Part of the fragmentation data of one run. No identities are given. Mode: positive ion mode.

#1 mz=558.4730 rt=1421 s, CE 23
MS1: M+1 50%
peaks:
  202.089: 100
  518.082: 60
  450.550: 56
  435.738: 56
  171.984: 52

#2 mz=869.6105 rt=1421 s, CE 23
peaks:
  708.536: 100
  869.607: 67
  139.967: 22
  460.709: 22
  162.796: 21
  504.894: 19
  168.165: 19
  171.871: 19
  301.356: 19
  116.095: 18

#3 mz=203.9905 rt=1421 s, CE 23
peaks:
  203.991: 100
  202.089: 28
  88.978: 19
  119.884: 16
  177.017: 15
  50.005: 14
  109.069: 14

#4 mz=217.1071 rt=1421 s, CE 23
peaks:
  217.107: 100
  202.896: 44
  202.066: 44
  155.054: 34
  73.899: 31
  153.908: 28

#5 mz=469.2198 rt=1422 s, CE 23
peaks:
  469.219: 100
  384.335: 27
  209.861: 25
  84.891: 23

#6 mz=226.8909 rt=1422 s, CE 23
peaks:
  82.959: 100
  68.291: 87
  200.039: 79
  142.788: 77
  143.394: 77
  80.288: 74
  102.417: 73
  77.275: 70

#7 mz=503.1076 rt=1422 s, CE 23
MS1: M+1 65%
peaks:
  299.062: 100
  415.036: 77
  281.051: 28
  167.055: 27
  149.045: 26
  94.062: 26
  320.770: 25
  357.816: 25
  91.941: 24
  120.855: 23
  181.778: 23
  105.868: 23

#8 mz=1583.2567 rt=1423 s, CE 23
peaks:
  625.486: 100
  1298.200: 92
  1447.566: 87
  811.609: 86
  160.097: 79

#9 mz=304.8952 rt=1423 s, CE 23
peaks:
  65.358: 100
  196.305: 97
  69.209: 96
  78.556: 93
  90.500: 90
  247.718: 89
  108.362: 88
  74.677: 88
  74.498: 88
  81.340: 85
  88.707: 83

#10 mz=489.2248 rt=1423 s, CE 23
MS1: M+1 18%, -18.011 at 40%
peaks:
  489.226: 100
  202.066: 13
  185.170: 9
  458.166: 8
  238.238: 8
  265.997: 8
  201.070: 8
  128.028: 8
  434.376: 7
  398.185: 7
  198.177: 7

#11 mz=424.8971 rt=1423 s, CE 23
peaks:
  356.848: 100
  54.003: 56

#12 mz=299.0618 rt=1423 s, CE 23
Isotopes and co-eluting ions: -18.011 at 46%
peaks:
  299.061: 100
  266.746: 91
  172.048: 80

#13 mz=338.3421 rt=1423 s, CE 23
peaks:
  338.342: 100
  100.855: 48
  145.816: 42
  214.798: 41

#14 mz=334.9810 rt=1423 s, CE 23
peaks:
  182.891: 100
  234.804: 93
  144.064: 87
  53.070: 85
  207.069: 85
  112.072: 83
  85.959: 80

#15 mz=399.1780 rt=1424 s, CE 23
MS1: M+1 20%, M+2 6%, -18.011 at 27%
peaks:
  399.178: 100
  193.898: 3
  152.955: 2
  126.983: 2

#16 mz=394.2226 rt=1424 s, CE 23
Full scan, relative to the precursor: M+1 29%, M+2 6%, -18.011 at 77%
peaks:
  295.809: 100
  204.923: 97
  211.822: 96
  135.961: 92
  58.983: 90
  85.031: 88
  118.879: 82

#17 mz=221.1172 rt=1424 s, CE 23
peaks:
  221.117: 100
  90.977: 50
  98.180: 9
  109.399: 8
  187.755: 7
  187.877: 7
  58.375: 7

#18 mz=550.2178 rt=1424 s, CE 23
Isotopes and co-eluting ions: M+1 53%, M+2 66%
peaks:
  76.558: 100
  88.415: 94
  103.781: 93
  138.403: 91
  90.006: 91
  197.357: 90
  299.951: 89
  258.090: 89
  98.838: 84

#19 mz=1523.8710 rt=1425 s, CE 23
peaks:
  537.743: 100
  842.581: 95
  178.856: 88
  846.713: 84
  787.860: 80
  365.931: 77
  198.969: 74
  219.171: 72
  242.525: 72
  272.286: 71

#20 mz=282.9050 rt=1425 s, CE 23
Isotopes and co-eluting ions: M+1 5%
peaks:
  60.988: 100
  163.050: 95
  280.141: 91

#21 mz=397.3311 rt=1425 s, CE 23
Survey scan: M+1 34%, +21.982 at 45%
peaks:
  397.332: 100
  202.066: 40
  144.995: 31
  90.122: 27
  188.798: 27
  222.840: 26
  321.068: 25
  63.944: 23
  368.986: 23
  96.080: 23

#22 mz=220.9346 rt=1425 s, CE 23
peaks:
  90.977: 100
  177.220: 23
  79.111: 17
  171.092: 17
  94.975: 17
  117.140: 17
  145.178: 16

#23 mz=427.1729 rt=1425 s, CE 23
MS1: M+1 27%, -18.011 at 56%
peaks:
  427.172: 100
  233.781: 29
  390.329: 27
  358.210: 26
  321.226: 25
  85.081: 23

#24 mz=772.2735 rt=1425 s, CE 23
peaks:
  202.089: 100
  683.871: 73
  132.823: 64
  177.903: 64
  107.967: 63
  196.137: 61
  435.156: 61
  101.006: 60
  239.097: 59
  143.057: 58
  682.131: 58
  92.889: 55
  127.155: 54

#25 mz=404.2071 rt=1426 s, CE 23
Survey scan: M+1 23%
peaks:
  357.035: 100
  82.888: 95
  159.991: 87
  308.783: 86
  366.169: 84
  196.014: 82
  389.040: 80

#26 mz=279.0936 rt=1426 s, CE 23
peaks:
  279.093: 100
  171.302: 31
  156.285: 30
  118.789: 29
  69.665: 28
  51.235: 27
  103.499: 27
  134.058: 27
  71.266: 25

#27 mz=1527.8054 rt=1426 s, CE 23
peaks:
  360.368: 100
  435.876: 96
  617.858: 93
  222.062: 93
  217.645: 92

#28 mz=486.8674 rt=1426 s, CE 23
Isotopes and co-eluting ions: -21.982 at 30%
peaks:
  132.145: 100
  235.217: 92
  161.846: 89
  73.046: 77

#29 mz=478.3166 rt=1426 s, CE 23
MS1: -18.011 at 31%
peaks:
  302.785: 100
  270.778: 91
  88.978: 84
  470.558: 82
  258.021: 77
  360.945: 75

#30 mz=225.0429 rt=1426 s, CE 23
peaks:
  225.043: 100
  87.089: 41
  62.025: 40

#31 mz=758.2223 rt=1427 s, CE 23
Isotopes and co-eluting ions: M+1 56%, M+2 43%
peaks:
  299.062: 100
  503.107: 73
  429.089: 73
  355.069: 43
  359.029: 40
  415.037: 38
  281.051: 29
  221.085: 21
  239.095: 19
  167.056: 13
  758.222: 12
  149.045: 11
  341.018: 10
  615.670: 7
  295.103: 7
  80.948: 7
  653.550: 6
  430.713: 6
  346.186: 6
  151.817: 5
  177.113: 5
  393.420: 5
  513.789: 5
  147.872: 5
  98.076: 5

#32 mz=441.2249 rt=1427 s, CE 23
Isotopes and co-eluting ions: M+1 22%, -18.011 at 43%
peaks:
  441.225: 100
  367.588: 5
  74.119: 4
  166.412: 4
  146.859: 4
  119.408: 4
  73.651: 4
  190.691: 4
  169.241: 4
  105.295: 4

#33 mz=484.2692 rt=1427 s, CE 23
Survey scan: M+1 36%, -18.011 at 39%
peaks:
  404.235: 100
  179.888: 92
  440.919: 88
  140.894: 87
  150.119: 83
  127.125: 78
  266.767: 78
  155.194: 75

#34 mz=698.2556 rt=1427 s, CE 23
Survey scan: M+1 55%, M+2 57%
peaks:
  295.103: 100
  202.089: 72
  369.122: 67
  239.095: 64
  221.085: 46
  415.104: 45
  281.273: 35
  101.970: 34

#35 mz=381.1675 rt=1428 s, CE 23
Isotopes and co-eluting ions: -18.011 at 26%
peaks:
  381.167: 100
  120.020: 8
  245.105: 7
  255.073: 7
  183.860: 7
  229.214: 7
  134.063: 6

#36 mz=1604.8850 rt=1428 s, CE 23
peaks:
  1269.304: 100
  203.207: 81
  190.215: 80
  184.147: 79
  250.762: 72

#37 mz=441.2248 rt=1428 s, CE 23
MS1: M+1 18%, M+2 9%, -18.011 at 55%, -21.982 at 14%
peaks:
  55.971: 100
  292.892: 99
  333.100: 86
  150.976: 86
  212.072: 77

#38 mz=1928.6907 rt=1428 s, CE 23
peaks:
  202.066: 100
  723.539: 63
  606.816: 60
  406.470: 56
  299.580: 54
  429.947: 51
  248.848: 51
  194.004: 50
  193.556: 46

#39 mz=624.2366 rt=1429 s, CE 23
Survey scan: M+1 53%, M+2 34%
peaks:
  295.103: 100
  221.083: 94
  88.978: 87
  83.268: 66
  70.485: 65
  168.291: 64
  368.501: 61
  89.725: 60

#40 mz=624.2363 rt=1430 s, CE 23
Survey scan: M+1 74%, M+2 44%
peaks:
  340.080: 100
  311.327: 98
  260.517: 96
  234.237: 91

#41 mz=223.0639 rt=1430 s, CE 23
peaks:
  223.063: 100
  197.906: 17
  64.893: 16
  74.968: 15
  200.888: 14

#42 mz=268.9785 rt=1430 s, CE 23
peaks:
  67.787: 100
  227.167: 86
  242.586: 84
  58.693: 83
  86.511: 81
  195.175: 81
  61.875: 79
  94.586: 75
  191.344: 74
  202.770: 71

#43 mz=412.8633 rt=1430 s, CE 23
peaks:
  282.906: 100
  96.128: 72
  356.705: 70
  186.122: 65
  311.218: 59

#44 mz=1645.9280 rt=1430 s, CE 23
peaks:
  1397.904: 100
  158.573: 90
  197.317: 87
  616.192: 86
  189.914: 82
  233.965: 81
  328.738: 77
  150.729: 76

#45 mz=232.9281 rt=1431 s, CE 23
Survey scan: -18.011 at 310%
peaks:
  202.066: 100
  214.917: 54
  66.073: 48

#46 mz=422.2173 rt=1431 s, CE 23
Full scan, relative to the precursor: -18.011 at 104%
peaks:
  286.836: 100
  59.915: 99
  207.243: 92
  133.891: 89
  283.977: 79
  173.858: 76

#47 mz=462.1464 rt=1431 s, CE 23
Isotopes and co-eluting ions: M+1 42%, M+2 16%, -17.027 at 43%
peaks:
  54.031: 100
  304.276: 84
  72.058: 83
  128.034: 81
  89.941: 77

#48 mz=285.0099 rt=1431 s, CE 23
peaks:
  220.066: 100
  96.909: 94
  266.207: 80

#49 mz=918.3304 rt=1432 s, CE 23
peaks:
  202.089: 100
  167.398: 64
  539.871: 55
  284.049: 55
  150.763: 52

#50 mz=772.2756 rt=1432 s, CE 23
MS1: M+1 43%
peaks:
  458.916: 100
  517.135: 96
  317.019: 90
  295.055: 90
  268.962: 88

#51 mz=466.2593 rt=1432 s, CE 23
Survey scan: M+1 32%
peaks:
  236.032: 100
  117.877: 99
  106.029: 98
  53.990: 87
  63.925: 83

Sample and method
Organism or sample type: Homo sapiens
Acquired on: Thermo Orbitrap Exploris 240
Material: cultured fibroblast cells
Treatment: HCMV infection (TB40/E-GFP)
Time: 72 hours post infection
Strain: HFF-hTERT fibroblasts
Sample: chromatography: Reversed phase; Phenomenex Kinetex C18 (100 x 2.1mm,2.6um)
Title: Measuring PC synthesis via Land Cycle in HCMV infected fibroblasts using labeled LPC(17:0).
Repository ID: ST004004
